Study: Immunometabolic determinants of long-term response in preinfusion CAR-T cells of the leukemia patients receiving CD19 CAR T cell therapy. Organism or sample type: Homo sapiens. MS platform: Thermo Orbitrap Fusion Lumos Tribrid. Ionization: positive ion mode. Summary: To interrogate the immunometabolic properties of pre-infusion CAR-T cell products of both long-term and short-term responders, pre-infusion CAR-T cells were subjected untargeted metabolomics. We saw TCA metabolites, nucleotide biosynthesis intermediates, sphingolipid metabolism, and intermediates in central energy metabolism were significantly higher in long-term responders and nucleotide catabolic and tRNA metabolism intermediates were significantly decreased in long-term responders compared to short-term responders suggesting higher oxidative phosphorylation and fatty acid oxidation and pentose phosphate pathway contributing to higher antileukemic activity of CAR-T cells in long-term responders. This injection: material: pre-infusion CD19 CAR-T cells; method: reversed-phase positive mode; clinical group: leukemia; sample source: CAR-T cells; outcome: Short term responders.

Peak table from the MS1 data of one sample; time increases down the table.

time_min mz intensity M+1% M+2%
4.43 703.3600 3.9e5 - -
4.43 1246.6223 3.8e5 - -
4.43 707.7903 3.7e5 - -
4.43 714.3642 3.5e5 - -
4.43 714.6478 3.2e5 - -
4.43 1255.3602 3.1e5 - -
4.43 701.4992 2.8e5 - -
4.43 714.9345 2.8e5 - -
4.43 714.5049 2.8e5 - -
4.43 820.7531 2.5e5 87 -
4.43 719.9398 2.4e5 - -
4.43 110.3892 2.4e5 - -
4.43 707.2172 2.3e5 - -
4.43 1001.0994 2.1e5 - -
4.43 837.0771 2.0e5 - -
4.43 110.4115 2.0e5 - -
4.43 833.2573 1.9e5 - -
4.43 202.0887 1.8e5 - -
4.43 137.9586 1.8e5 - -
4.43 822.7555 1.8e5 - -
4.43 1004.4935 1.7e5 - -
4.43 825.7486 1.7e5 - -
4.43 612.1841 1.6e5 - -
4.43 720.2237 1.6e5 - -
4.43 137.9308 1.5e5 - -
4.43 1266.1168 1.5e5 - -
4.44 626.5722 1.4e6 - -
4.44 1001.9094 7.3e5 - -
4.44 1001.5080 6.8e5 44 -
4.44 997.9016 6.0e5 - -
4.44 626.1963 6.0e5 - -
4.44 1001.3036 5.7e5 76 -
4.44 619.0677 5.6e5 49 -
4.44 619.3190 4.8e5 - -
4.44 998.3021 4.5e5 - -
4.44 703.6479 4.4e5 - -
4.44 1251.3760 4.4e5 125 -
4.44 997.7024 4.4e5 - -
4.44 998.5015 4.3e5 - -
4.44 841.5966 4.3e5 118 -
